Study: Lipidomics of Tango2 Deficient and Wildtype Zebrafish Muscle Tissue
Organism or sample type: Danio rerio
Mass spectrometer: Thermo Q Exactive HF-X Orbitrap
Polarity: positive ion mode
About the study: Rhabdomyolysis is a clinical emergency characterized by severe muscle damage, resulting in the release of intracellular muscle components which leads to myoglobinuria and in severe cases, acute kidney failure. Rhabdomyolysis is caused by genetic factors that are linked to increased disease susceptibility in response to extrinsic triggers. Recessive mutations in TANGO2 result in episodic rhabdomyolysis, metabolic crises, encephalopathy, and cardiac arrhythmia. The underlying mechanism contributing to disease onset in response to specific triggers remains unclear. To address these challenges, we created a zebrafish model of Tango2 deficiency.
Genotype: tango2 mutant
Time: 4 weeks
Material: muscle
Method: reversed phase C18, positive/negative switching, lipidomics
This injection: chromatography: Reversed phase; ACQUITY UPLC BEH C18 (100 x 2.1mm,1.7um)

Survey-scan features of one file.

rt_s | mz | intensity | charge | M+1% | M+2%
488 | 784.5460 | 1.7e7 | 1 | 46 | -
488 | 818.5628 | 1.3e7 | 1 | 30 | -
488 | 368.3525 | 8.4e6 | - | - | -
488 | 1056.2974 | 8.0e6 | - | - | -
489 | 1559.0840 | 9.2e6 | - | - | -
489 | 1205.3332 | 3.9e6 | - | - | -
490 | 649.3996 | 1.3e7 | 1 | 35 | -
490 | 1613.0969 | 5.5e6 | - | - | -
490 | 838.5961 | 3.6e6 | - | - | -
492 | 866.5109 | 3.1e7 | 1 | 47 | 26
492 | 1588.0411 | 8.3e6 | 1 | 82 | 47
492 | 1708.0644 | 7.9e6 | 1 | 122 | 83
492 | 1592.0724 | 7.1e6 | 1 | 100 | -
492 | 1645.0928 | 5.8e6 | - | - | -
492 | 791.4601 | 5.6e6 | 1 | 64 | -
493 | 840.5522 | 2.2e7 | - | - | -
493 | 1568.0687 | 1.5e7 | 1 | 92 | -
493 | 1662.1108 | 9.2e6 | - | - | -
493 | 1678.0857 | 8.4e6 | 1 | 96 | -
493 | 798.5079 | 5.0e6 | - | - | -
493 | 1585.0926 | 4.2e6 | - | - | -
494 | 1638.0537 | 4.8e7 | 1 | 100 | 57
494 | 1542.6018 | 2.6e7 | 1 | 110 | 59
494 | 1594.0866 | 2.4e7 | 1 | 85 | 53
494 | 736.4907 | 2.2e7 | 1 | 54 | 9
494 | 595.4733 | 1.9e7 | 1 | 46 | -
494 | 218.8343 | 1.3e7 | - | - | -
494 | 1564.0512 | 7.3e6 | 1 | 100 | -
496 | 1580.0697 | 4.2e7 | 1 | 86 | 74
496 | 647.5026 | 2.8e7 | 1 | 51 | -
496 | 1619.9953 | 1.7e7 | 1 | 93 | -
496 | 1614.0546 | 1.1e7 | 1 | 80 | -
496 | 832.4889 | 1.1e7 | 1 | 48 | -
496 | 1690.0126 | 9.3e6 | 1 | 92 | 78
496 | 1554.0573 | 7.5e6 | 1 | 77 | -
496 | 623.5030 | 7.3e6 | 1 | 55 | -
496 | 924.5555 | 6.0e6 | - | - | -
496 | 1571.0801 | 5.1e6 | - | - | -
496 | 907.5305 | 5.1e6 | - | - | -
497 | 726.5063 | 6.5e7 | 1 | 47 | -
